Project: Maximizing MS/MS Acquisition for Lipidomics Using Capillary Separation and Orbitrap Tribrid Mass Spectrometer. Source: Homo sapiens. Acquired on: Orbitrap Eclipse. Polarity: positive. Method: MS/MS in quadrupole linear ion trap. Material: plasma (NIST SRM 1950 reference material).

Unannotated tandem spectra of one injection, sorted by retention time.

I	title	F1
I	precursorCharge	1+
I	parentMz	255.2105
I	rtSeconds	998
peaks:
199.1270 : 100; 56.9380 : 69; 171.0800 : 64; 69.0051 : 53
95.0850 : 34; 143.1140 : 32; 97.0981 : 32; 54.9301 : 32
81.0640 : 30; 83.0560 : 29

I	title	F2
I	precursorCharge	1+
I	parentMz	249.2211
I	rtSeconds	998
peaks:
161.0320 : 100; 57.0200 : 99; 193.1330 : 83; 109.0431 : 73
151.0880 : 63; 80.9820 : 59; 121.1480 : 52; 95.0890 : 51
133.0270 : 41; 123.1031 : 41

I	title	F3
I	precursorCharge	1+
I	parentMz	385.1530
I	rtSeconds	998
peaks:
227.0491 : 100; 327.1631 : 72; 225.0760 : 63; 241.0730 : 44
223.0461 : 36; 239.0401 : 33; 301.1270 : 29; 226.0830 : 24
149.0520 : 24; 221.0261 : 24

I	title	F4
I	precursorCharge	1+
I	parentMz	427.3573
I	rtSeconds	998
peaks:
203.1490 : 100; 139.1091 : 31; 185.1190 : 27; 71.0800 : 15
121.1451 : 13; 56.9811 : 11; 81.0960 : 5; 97.1090 : 4

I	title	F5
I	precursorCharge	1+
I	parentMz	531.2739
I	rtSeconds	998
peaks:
473.3531 : 100; 104.1060 : 67; 119.0360 : 17; 86.0831 : 7
146.9460 : 5; 120.1190 : 5; 327.3051 : 4

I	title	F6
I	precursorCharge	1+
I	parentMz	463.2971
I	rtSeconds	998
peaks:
389.1811 : 100; 359.9821 : 85; 407.2881 : 69; 351.2290 : 48
430.0920 : 40; 445.3570 : 36; 358.9820 : 33; 342.0580 : 16
195.1631 : 15; 72.9810 : 13

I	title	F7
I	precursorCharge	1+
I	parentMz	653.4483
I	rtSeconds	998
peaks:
184.0291 : 100; 184.9821 : 47; 186.0181 : 35; 186.9840 : 6

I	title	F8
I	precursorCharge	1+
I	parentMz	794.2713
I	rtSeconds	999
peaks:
184.0040 : 100; 109.0990 : 71; 95.0040 : 50; 81.0860 : 49
280.0831 : 45; 490.2191 : 39; 97.0831 : 38; 297.9620 : 33
70.9940 : 31; 611.4880 : 28

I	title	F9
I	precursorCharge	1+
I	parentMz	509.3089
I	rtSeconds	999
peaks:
184.1431 : 100; 492.4440 : 20

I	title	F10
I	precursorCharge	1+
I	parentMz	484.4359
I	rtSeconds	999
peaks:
484.4341 : 100; 340.3140 : 43; 104.1060 : 42; 285.2730 : 14
431.2851 : 13; 184.0840 : 11; 202.1030 : 9; 123.1370 : 9
449.4310 : 8; 412.8980 : 7

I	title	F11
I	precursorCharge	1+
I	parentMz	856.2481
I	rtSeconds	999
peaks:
838.3060 : 100; 782.1330 : 89; 768.0770 : 62; 740.2451 : 56
756.1620 : 51; 712.1820 : 47; 625.9291 : 46; 796.1951 : 43
279.0810 : 41; 489.7080 : 41

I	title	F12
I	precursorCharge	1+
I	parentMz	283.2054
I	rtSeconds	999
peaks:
142.1160 : 100; 88.0960 : 39; 57.0241 : 29; 97.0940 : 25
69.0500 : 24; 83.1100 : 23; 54.9650 : 20; 71.0650 : 19
95.0680 : 15; 121.1630 : 15

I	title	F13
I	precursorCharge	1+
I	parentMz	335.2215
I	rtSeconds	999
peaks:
149.0060 : 100; 149.9740 : 71; 56.9851 : 9; 71.0971 : 7

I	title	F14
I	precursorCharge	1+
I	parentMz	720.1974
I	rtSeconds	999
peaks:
196.1911 : 100; 242.1760 : 77; 198.1671 : 44; 140.1281 : 22
224.1900 : 21; 126.1171 : 19; 206.1411 : 11; 112.0920 : 11
154.0961 : 8; 179.1521 : 7

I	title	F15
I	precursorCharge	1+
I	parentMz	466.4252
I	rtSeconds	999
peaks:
366.3590 : 100; 309.3210 : 26; 326.3101 : 22; 239.1371 : 12
89.0991 : 8; 102.0950 : 7; 133.0390 : 7; 123.1630 : 5
62.0301 : 5; 71.0880 : 4

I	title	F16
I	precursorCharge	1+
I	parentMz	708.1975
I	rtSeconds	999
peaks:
366.2640 : 100; 365.2410 : 93; 184.0591 : 18; 490.1990 : 13
83.0570 : 12; 165.1301 : 6; 98.0440 : 5; 94.9920 : 5
112.0690 : 5; 68.9630 : 4

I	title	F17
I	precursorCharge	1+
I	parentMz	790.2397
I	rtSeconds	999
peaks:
266.2260 : 100; 294.2890 : 84; 268.1971 : 66; 183.9851 : 16
276.0921 : 12; 250.0340 : 11; 109.1080 : 9; 149.0501 : 7
135.0380 : 7; 123.0870 : 7

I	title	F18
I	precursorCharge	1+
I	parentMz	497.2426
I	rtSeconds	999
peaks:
184.1391 : 100; 104.0831 : 70; 185.0580 : 30; 479.3740 : 20
441.2730 : 8; 86.0390 : 5

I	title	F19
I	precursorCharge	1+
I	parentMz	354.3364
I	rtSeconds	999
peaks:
298.1170 : 100; 86.1151 : 84; 340.3180 : 76; 283.2470 : 71
286.2931 : 61; 123.1541 : 59; 83.0021 : 48; 95.1090 : 43
57.0421 : 38; 68.9581 : 38

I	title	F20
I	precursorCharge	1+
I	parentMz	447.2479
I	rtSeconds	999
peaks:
149.0220 : 100; 299.2740 : 49; 361.0040 : 35; 71.0251 : 20
85.1020 : 16; 56.9701 : 13; 73.0200 : 10; 391.2020 : 9
166.9840 : 9; 298.2450 : 8

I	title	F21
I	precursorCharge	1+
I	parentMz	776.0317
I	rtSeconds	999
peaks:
510.9620 : 100; 468.7600 : 54; 514.7680 : 52; 384.6830 : 46
578.9741 : 40; 606.0811 : 37; 280.2701 : 34; 542.8210 : 32
426.7260 : 25; 483.8440 : 24

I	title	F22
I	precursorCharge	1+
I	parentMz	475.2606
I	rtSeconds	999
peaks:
381.3570 : 100; 239.0491 : 38; 225.0650 : 35; 299.0160 : 32
221.1091 : 27; 295.1620 : 26; 420.2231 : 25; 117.0971 : 25
369.1811 : 24; 364.1430 : 19

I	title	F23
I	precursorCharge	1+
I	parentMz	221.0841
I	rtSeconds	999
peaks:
149.0110 : 100; 69.0120 : 26; 73.0161 : 23; 93.0640 : 23
90.9770 : 23; 83.0810 : 17; 54.9841 : 17; 80.9921 : 14
56.9750 : 13; 121.1150 : 13

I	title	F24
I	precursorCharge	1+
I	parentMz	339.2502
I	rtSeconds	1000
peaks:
283.1360 : 100; 69.0530 : 12; 83.0240 : 12; 97.0471 : 12
95.1121 : 12; 81.0960 : 10; 109.0850 : 9; 121.1281 : 8
175.1481 : 7; 135.1261 : 6

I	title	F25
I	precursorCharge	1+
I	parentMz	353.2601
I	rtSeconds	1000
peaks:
297.1851 : 100; 241.1290 : 17; 109.1290 : 6; 68.9700 : 6
95.0741 : 5; 83.0981 : 5; 56.9610 : 5; 335.2621 : 4

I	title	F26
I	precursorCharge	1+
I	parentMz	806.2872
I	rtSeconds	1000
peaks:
788.3550 : 100; 184.0991 : 68; 623.4711 : 9; 366.2340 : 7
458.1950 : 6; 788.8470 : 5; 387.3900 : 5; 726.3190 : 5
179.0630 : 4; 384.9360 : 4

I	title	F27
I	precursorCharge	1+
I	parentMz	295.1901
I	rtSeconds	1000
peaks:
225.0260 : 100; 91.0960 : 22; 72.9680 : 20; 226.9931 : 16
56.9800 : 6

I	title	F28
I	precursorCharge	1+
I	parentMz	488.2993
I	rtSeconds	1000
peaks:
347.3191 : 100; 203.0311 : 34; 346.3020 : 18; 152.9190 : 9
470.3840 : 8; 61.9711 : 7; 119.0720 : 7; 137.0830 : 7
270.3120 : 6; 88.0550 : 6

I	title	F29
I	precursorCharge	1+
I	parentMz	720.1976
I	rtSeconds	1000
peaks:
197.1360 : 100; 196.1700 : 98; 243.1380 : 85; 242.1270 : 60
199.1451 : 46; 198.1151 : 30; 140.0820 : 29; 126.0960 : 26
225.1711 : 21; 184.0550 : 17

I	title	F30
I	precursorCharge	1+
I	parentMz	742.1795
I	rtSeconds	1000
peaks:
341.1360 : 100; 340.0500 : 41; 707.4890 : 41; 537.8340 : 34
339.1111 : 33; 495.8060 : 30; 453.7970 : 29; 401.1670 : 29
619.8151 : 28; 510.6910 : 24

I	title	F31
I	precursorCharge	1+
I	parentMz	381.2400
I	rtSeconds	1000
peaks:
381.2401 : 100; 95.1280 : 75; 69.0871 : 54; 97.0991 : 53
83.0630 : 52; 81.0800 : 49; 265.2631 : 35; 135.1060 : 31
121.1121 : 31; 66.9800 : 26

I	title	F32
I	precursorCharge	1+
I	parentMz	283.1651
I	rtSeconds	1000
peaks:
135.1600 : 100; 149.1501 : 80; 142.1281 : 57; 247.2850 : 56
163.1021 : 55; 125.1520 : 46; 177.1871 : 36; 153.1160 : 33
191.1611 : 25; 167.1160 : 21

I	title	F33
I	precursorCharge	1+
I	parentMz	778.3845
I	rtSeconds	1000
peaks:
200.0880 : 100; 154.1080 : 98; 142.1131 : 93; 182.0730 : 69
184.0630 : 27; 88.0770 : 23; 238.3020 : 21; 581.1700 : 21
98.1030 : 21; 69.0780 : 20

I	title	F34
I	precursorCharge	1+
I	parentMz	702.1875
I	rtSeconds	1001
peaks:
196.1400 : 100; 183.9760 : 88; 242.1281 : 40; 140.1520 : 31
198.1350 : 17; 154.1080 : 14; 112.1191 : 13; 206.0590 : 12
702.1931 : 11; 185.0120 : 11

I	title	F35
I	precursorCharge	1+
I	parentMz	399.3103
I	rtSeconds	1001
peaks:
57.0490 : 100; 339.2531 : 76; 111.0780 : 75; 101.1140 : 71
381.3440 : 71; 199.0760 : 65; 71.0400 : 58; 117.0740 : 55
129.0820 : 51; 265.1971 : 48

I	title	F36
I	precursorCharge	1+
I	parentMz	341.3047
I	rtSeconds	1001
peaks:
266.2640 : 100; 57.0890 : 88; 91.0070 : 81; 69.0840 : 78
83.0500 : 77; 95.1340 : 75; 73.0041 : 68; 121.0210 : 58
135.1290 : 57; 248.2720 : 54

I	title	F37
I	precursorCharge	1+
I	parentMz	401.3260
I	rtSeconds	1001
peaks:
265.1890 : 100; 247.2230 : 62; 323.3871 : 48; 135.0950 : 29
121.1421 : 26; 97.1251 : 25; 95.0281 : 25; 81.0960 : 24
345.1300 : 23; 59.0341 : 22

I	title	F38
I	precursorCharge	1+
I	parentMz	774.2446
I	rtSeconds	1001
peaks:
252.2271 : 100; 278.2780 : 72; 296.1900 : 23; 260.1820 : 20
184.0101 : 19; 509.0150 : 14; 95.0210 : 12; 252.7691 : 7
512.6910 : 6; 149.0580 : 6

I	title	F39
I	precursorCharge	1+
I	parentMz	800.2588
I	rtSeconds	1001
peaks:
800.2651 : 100; 322.2410 : 36; 278.2990 : 34; 261.2170 : 30
304.2141 : 28; 95.1000 : 12; 210.1840 : 11; 123.1050 : 10
276.2500 : 8; 644.4440 : 7

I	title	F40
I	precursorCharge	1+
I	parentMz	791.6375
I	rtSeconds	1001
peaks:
449.3640 : 100; 365.3220 : 16; 183.9581 : 10; 449.8640 : 6
449.0340 : 5; 447.4001 : 5; 426.2680 : 4

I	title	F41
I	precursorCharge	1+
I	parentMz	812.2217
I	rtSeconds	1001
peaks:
183.9711 : 100; 388.0350 : 58; 752.6250 : 53; 388.3970 : 41
327.3040 : 36; 328.2850 : 34; 302.0871 : 32; 86.1150 : 29
725.8201 : 24; 389.1930 : 24

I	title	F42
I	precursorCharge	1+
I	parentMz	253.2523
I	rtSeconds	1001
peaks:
95.0110 : 100; 197.1490 : 90; 56.9180 : 87; 99.0030 : 81
81.0901 : 76; 71.0480 : 75; 69.0461 : 71; 109.1400 : 65
140.9890 : 62; 83.0950 : 49

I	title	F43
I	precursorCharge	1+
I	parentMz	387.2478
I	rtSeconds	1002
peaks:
327.1870 : 100; 104.9940 : 19

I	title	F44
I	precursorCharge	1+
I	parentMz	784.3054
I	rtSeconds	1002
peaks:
310.2411 : 100; 183.9770 : 25; 95.0890 : 13; 267.2780 : 12
109.1220 : 8; 83.1021 : 7; 263.2061 : 7; 81.0690 : 6
127.0891 : 5; 97.0561 : 4

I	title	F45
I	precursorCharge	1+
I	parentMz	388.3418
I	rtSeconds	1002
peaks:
328.2000 : 100; 104.9501 : 20; 282.3200 : 13; 327.2840 : 12
129.1090 : 9; 111.0770 : 6; 147.0010 : 5

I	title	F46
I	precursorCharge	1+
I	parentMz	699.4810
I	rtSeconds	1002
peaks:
357.1801 : 100; 365.2491 : 97; 239.0940 : 55; 225.0081 : 46
299.0280 : 44; 300.0900 : 35; 295.1010 : 34; 221.1431 : 32
240.1171 : 30; 222.0941 : 30

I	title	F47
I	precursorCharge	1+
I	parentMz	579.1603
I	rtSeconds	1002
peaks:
411.1291 : 100; 195.0440 : 12

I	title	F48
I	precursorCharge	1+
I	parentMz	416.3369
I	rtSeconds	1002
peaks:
119.0751 : 100; 74.0051 : 64; 120.1040 : 55; 310.3730 : 8
216.0840 : 4

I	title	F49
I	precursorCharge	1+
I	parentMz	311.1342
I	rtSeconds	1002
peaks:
238.9740 : 100; 221.0441 : 86; 225.0741 : 41; 91.0561 : 22
68.9940 : 21; 72.9110 : 19; 57.0050 : 17; 95.0881 : 17
109.1301 : 15; 81.0120 : 12

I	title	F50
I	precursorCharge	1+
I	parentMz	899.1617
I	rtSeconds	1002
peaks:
356.7800 : 100; 598.9330 : 66; 617.0341 : 44; 659.0630 : 37
384.7640 : 30; 426.6650 : 23; 619.0720 : 18; 532.8570 : 17
641.2580 : 16; 581.0280 : 16

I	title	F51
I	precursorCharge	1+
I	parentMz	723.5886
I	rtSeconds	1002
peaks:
340.3651 : 100; 183.9850 : 66; 102.1220 : 54; 321.2080 : 33
339.0920 : 23; 540.4540 : 16; 302.2550 : 16; 123.0190 : 13
185.0141 : 12; 623.6331 : 7

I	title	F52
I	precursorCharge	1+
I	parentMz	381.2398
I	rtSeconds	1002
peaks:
68.9341 : 100; 81.1070 : 89; 83.0851 : 76; 97.0741 : 69
109.0960 : 68; 266.3160 : 60; 57.0071 : 51; 66.9700 : 47
326.2260 : 44; 96.0140 : 39

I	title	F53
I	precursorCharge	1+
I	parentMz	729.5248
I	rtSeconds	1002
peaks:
388.3010 : 100; 387.2870 : 98; 327.2460 : 53; 328.2570 : 47
105.0290 : 8; 184.0590 : 7

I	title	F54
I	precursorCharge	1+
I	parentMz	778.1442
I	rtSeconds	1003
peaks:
154.1570 : 100; 200.0710 : 87; 182.0730 : 60; 142.0400 : 43
98.0240 : 17; 68.9800 : 16; 126.0551 : 12; 137.0721 : 10
184.0840 : 10; 174.0750 : 9

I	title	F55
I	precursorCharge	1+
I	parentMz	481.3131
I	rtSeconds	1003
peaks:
104.1100 : 100; 184.0350 : 15; 422.3290 : 12; 133.1440 : 6
283.1350 : 6; 89.0861 : 6

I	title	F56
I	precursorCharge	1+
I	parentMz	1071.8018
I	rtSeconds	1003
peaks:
387.1801 : 100; 327.1490 : 42; 104.1180 : 34; 591.4760 : 30
505.3280 : 28; 724.2930 : 27; 548.2430 : 24; 366.3270 : 23
1071.8120 : 23; 485.4011 : 22

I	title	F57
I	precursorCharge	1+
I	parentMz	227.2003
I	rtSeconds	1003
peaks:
54.9080 : 100; 82.9681 : 73; 95.0760 : 60; 55.9501 : 55
84.0410 : 45; 68.9810 : 45; 56.9781 : 43; 81.0340 : 34
70.0530 : 32; 136.0750 : 29

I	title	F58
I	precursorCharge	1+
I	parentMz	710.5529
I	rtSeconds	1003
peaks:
366.2621 : 100; 367.2210 : 81; 368.3270 : 46; 365.2540 : 45
184.0690 : 40; 621.4261 : 8; 306.1911 : 5; 238.0610 : 4
650.4880 : 4; 119.1330 : 4

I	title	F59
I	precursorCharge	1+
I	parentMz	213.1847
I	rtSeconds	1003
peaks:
95.0230 : 100; 68.9601 : 87; 56.9700 : 73; 54.9561 : 67
70.0670 : 51; 71.0321 : 48; 141.1140 : 47; 96.9920 : 36
98.0610 : 34; 84.0400 : 34

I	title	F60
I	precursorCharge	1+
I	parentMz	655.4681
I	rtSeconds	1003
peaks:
582.2850 : 100; 638.3580 : 84; 414.3221 : 79; 581.2740 : 18
526.3060 : 12; 184.0880 : 11; 365.3040 : 9; 525.1680 : 9
339.2231 : 8; 599.3530 : 8

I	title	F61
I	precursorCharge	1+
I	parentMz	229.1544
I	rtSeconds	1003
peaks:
100.1261 : 100; 69.0250 : 17; 114.1291 : 10; 108.0210 : 9
54.9530 : 7; 159.0291 : 7; 115.1030 : 7; 95.1080 : 6
87.9370 : 6; 145.1500 : 6

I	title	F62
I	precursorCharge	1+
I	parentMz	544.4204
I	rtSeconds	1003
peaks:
183.9720 : 100; 104.1381 : 100; 485.2290 : 71; 397.2570 : 61
299.1900 : 23; 133.1400 : 13; 526.4280 : 12; 146.9270 : 9
359.2550 : 8; 66.9730 : 6

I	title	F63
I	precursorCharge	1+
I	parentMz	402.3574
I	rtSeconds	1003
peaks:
99.0871 : 100; 225.0800 : 80; 239.0540 : 48; 295.1071 : 43
221.0181 : 34; 60.0681 : 25; 299.0250 : 24; 313.1580 : 18
149.0410 : 16; 166.9850 : 15

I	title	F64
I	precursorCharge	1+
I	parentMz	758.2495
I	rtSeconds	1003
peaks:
184.0721 : 100; 280.2450 : 40; 262.1720 : 19; 299.0530 : 16
359.0660 : 8; 109.1281 : 8; 415.0660 : 8; 95.1210 : 7
81.0260 : 5; 167.0130 : 5

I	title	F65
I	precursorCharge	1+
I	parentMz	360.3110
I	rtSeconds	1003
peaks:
265.2120 : 100; 247.2171 : 61; 56.9481 : 32; 71.0711 : 28
163.0670 : 26; 97.1190 : 24; 85.0411 : 21; 135.1570 : 20
83.0990 : 19; 149.1411 : 19

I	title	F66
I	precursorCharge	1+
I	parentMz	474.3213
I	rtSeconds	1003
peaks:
132.1030 : 100; 74.0950 : 92; 158.9980 : 91; 337.1800 : 81
119.1340 : 58; 197.0871 : 53; 89.9450 : 41; 265.1450 : 40
299.1970 : 38; 59.9550 : 37

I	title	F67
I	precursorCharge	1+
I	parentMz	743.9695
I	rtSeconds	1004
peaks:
538.9841 : 100; 496.8540 : 89; 412.7701 : 71; 511.8191 : 68
620.7441 : 58; 621.0960 : 31; 427.6830 : 26; 454.9771 : 25
525.6690 : 25; 600.1950 : 24

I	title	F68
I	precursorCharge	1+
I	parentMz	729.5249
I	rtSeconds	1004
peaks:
388.2820 : 100; 387.2630 : 82; 389.3210 : 76; 327.2770 : 54
328.2220 : 45; 184.0910 : 34; 329.2320 : 34; 105.0440 : 20
365.2300 : 7

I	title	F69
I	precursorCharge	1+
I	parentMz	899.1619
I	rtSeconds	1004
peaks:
356.0570 : 100; 597.9980 : 96; 774.1950 : 88; 507.8730 : 78
686.1031 : 62; 616.3490 : 62; 643.9020 : 61; 657.9531 : 60
148.9911 : 56; 519.8990 : 54

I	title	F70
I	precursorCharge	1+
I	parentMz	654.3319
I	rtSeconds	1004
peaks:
582.2631 : 100; 638.3440 : 78; 581.2581 : 20; 526.1400 : 17
184.0160 : 15; 414.3570 : 14; 637.4490 : 6; 313.2000 : 5

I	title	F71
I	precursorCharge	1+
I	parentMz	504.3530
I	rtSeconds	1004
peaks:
159.0350 : 100; 382.3911 : 71; 145.1520 : 52; 487.4601 : 44
446.3930 : 42; 445.2550 : 31; 159.9720 : 31; 418.9481 : 23
469.4261 : 22; 120.9970 : 20

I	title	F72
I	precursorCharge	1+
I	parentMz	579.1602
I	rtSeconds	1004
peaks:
412.2321 : 100; 411.1140 : 46; 183.9861 : 24; 195.0520 : 14
195.8780 : 5

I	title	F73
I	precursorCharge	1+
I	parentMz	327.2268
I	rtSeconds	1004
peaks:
99.0281 : 100; 89.0900 : 47; 95.0930 : 31; 56.9551 : 29
309.2650 : 28; 71.0171 : 28; 233.0780 : 23; 153.0890 : 23
175.0810 : 22; 271.1150 : 17

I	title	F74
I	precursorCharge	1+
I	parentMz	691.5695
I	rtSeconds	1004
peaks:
349.2820 : 100; 184.0390 : 63; 289.2591 : 53; 365.2171 : 18

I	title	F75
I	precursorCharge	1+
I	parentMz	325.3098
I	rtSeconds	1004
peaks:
95.0900 : 100; 307.2841 : 79; 81.0441 : 76; 109.1480 : 69
69.0161 : 62; 83.0610 : 59; 97.1360 : 50; 123.1450 : 46
57.0280 : 43; 67.0530 : 33

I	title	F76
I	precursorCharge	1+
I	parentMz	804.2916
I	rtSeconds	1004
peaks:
308.2371 : 100; 290.1860 : 42; 95.1201 : 31; 109.0810 : 16
184.1031 : 12; 282.2880 : 12; 81.0311 : 11; 280.2841 : 10
123.1400 : 8; 82.9730 : 8

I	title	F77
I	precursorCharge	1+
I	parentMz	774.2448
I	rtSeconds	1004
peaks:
253.1560 : 100; 184.0330 : 70; 252.2130 : 68; 510.0390 : 55
433.3101 : 54; 202.0780 : 29; 425.8781 : 28; 426.3100 : 27
468.0560 : 27; 439.8201 : 25

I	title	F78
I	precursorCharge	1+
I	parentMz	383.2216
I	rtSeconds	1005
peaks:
101.0940 : 100; 323.3070 : 92; 95.0201 : 26; 83.0821 : 23
265.2460 : 22; 69.0421 : 22; 81.0780 : 20; 109.1080 : 18
91.0680 : 16; 121.1340 : 15

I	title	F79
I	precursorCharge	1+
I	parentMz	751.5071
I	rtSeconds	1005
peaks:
387.2480 : 100; 327.2990 : 41; 184.0860 : 20; 409.2671 : 8
105.1440 : 4

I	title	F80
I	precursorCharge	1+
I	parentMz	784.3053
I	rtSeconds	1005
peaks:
184.0051 : 100; 311.1731 : 94; 310.2430 : 56; 307.1780 : 28
95.0780 : 19; 109.1010 : 18; 185.0120 : 18; 263.1911 : 15
123.0460 : 13; 485.1210 : 11

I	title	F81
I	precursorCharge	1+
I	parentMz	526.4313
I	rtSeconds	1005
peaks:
89.0441 : 100; 133.0691 : 91; 327.1920 : 85; 184.0650 : 42
177.1010 : 30; 473.3521 : 25; 375.7960 : 22; 466.4210 : 18
186.0260 : 17; 104.0880 : 14

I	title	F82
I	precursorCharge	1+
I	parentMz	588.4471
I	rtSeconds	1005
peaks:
425.4320 : 100; 213.0831 : 66; 441.3040 : 54; 493.4660 : 40
553.3840 : 33; 413.2330 : 26; 397.3400 : 25; 88.9901 : 24
342.9911 : 24; 185.0260 : 21

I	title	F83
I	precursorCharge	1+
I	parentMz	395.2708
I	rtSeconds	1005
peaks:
339.2040 : 100; 283.1890 : 21; 377.3530 : 12; 69.0510 : 9
95.0581 : 7; 83.0820 : 7; 56.9370 : 6; 133.0290 : 6
71.0380 : 5; 213.0211 : 5

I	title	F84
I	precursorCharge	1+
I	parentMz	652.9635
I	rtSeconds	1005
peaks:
553.0250 : 100; 636.3440 : 58; 510.7770 : 43; 526.0480 : 39
384.7900 : 37; 468.8391 : 31; 584.8621 : 26; 511.3150 : 18
356.8090 : 17; 426.9410 : 17

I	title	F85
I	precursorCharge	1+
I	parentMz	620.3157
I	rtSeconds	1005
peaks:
184.0080 : 100; 310.2950 : 45; 95.0341 : 8; 109.1470 : 8
249.2021 : 8; 602.3500 : 5; 104.1000 : 5; 123.0390 : 5
83.0770 : 5; 80.9680 : 5

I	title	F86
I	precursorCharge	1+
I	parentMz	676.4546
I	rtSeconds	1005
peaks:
184.0121 : 100; 185.0600 : 18; 185.9711 : 8

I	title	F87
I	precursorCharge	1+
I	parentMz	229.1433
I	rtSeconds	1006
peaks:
100.1040 : 100; 69.0371 : 20; 114.0711 : 18; 54.9010 : 10
115.0440 : 8; 107.9961 : 7; 88.0450 : 7; 151.0680 : 5
109.0690 : 4; 83.0320 : 4

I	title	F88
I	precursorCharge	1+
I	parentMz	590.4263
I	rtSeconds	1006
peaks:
427.2770 : 100; 133.0500 : 94; 291.2180 : 83; 89.0001 : 69
247.1360 : 44; 453.3020 : 38; 185.0230 : 36; 177.1980 : 33
88.1180 : 32; 381.3180 : 31

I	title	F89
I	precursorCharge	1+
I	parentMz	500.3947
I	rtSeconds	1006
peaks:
102.0471 : 100; 315.1901 : 34; 132.9940 : 29; 74.0190 : 28
165.0440 : 23; 121.0620 : 16; 209.1450 : 14; 85.0621 : 10
447.3850 : 9; 306.3340 : 9

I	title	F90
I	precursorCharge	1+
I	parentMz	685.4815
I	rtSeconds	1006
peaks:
184.0500 : 100; 570.6480 : 31; 358.9030 : 6; 430.1051 : 5
360.0340 : 5

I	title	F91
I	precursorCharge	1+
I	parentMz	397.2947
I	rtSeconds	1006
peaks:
361.3021 : 100; 95.1230 : 74; 66.9691 : 74; 119.1420 : 57
71.0511 : 45; 84.9670 : 44; 56.9481 : 41; 81.0470 : 37
113.0880 : 36; 109.0841 : 34

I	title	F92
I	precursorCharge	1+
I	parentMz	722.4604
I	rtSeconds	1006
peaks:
184.0740 : 100; 340.3780 : 93; 341.3101 : 89; 102.1180 : 35
624.4200 : 31; 302.0851 : 23; 185.1441 : 15; 202.0910 : 13
88.0340 : 13; 123.0900 : 9

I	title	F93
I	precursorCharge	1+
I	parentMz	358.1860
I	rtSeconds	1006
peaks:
99.0620 : 100; 269.1761 : 14; 316.2161 : 12; 176.9921 : 8
54.9381 : 6; 287.9790 : 5; 225.0891 : 5; 73.0250 : 5
81.0691 : 4

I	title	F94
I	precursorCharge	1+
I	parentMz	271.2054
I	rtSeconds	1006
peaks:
147.0630 : 100; 56.9610 : 77; 229.1080 : 52; 71.0840 : 44
159.0230 : 44; 109.0600 : 28; 215.1310 : 25; 155.0000 : 25
253.2401 : 23; 197.0790 : 22

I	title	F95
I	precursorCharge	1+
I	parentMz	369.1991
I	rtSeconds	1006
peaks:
299.0460 : 100; 149.0811 : 93; 167.0430 : 77; 313.1890 : 48
327.0660 : 26; 281.0860 : 18; 225.0591 : 7; 91.0430 : 7
56.9960 : 6; 73.0470 : 6

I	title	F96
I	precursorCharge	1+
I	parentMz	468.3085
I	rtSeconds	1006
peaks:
327.3090 : 100; 184.0210 : 12; 133.1320 : 12; 89.0190 : 11
104.1420 : 9; 283.1860 : 9; 61.9770 : 8; 450.1660 : 7
296.2360 : 6; 88.1240 : 6

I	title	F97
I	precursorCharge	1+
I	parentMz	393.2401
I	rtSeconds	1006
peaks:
337.1820 : 100; 123.0510 : 26; 375.2680 : 17; 94.9950 : 17
281.0970 : 14; 83.0651 : 13; 109.1141 : 13; 319.2160 : 12
56.9081 : 11; 81.0090 : 10

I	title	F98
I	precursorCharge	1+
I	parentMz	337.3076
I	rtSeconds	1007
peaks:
81.0471 : 100; 109.0621 : 79; 69.0340 : 60; 67.0520 : 56
83.0871 : 55; 263.2371 : 52; 123.1520 : 46; 56.9370 : 40
54.9810 : 30; 121.1021 : 28

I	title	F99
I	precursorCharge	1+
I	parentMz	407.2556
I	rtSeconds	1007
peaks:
164.9630 : 100; 127.0120 : 90; 166.0480 : 35; 182.9971 : 16
127.9790 : 12; 183.8951 : 8; 70.9881 : 7; 56.9751 : 6
85.0711 : 5

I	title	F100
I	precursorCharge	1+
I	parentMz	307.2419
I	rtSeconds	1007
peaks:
56.9291 : 100; 145.1140 : 74; 201.1051 : 57; 251.1091 : 46
195.1131 : 28; 81.0470 : 19; 95.1070 : 16; 109.1380 : 16
121.0561 : 12; 123.0891 : 8
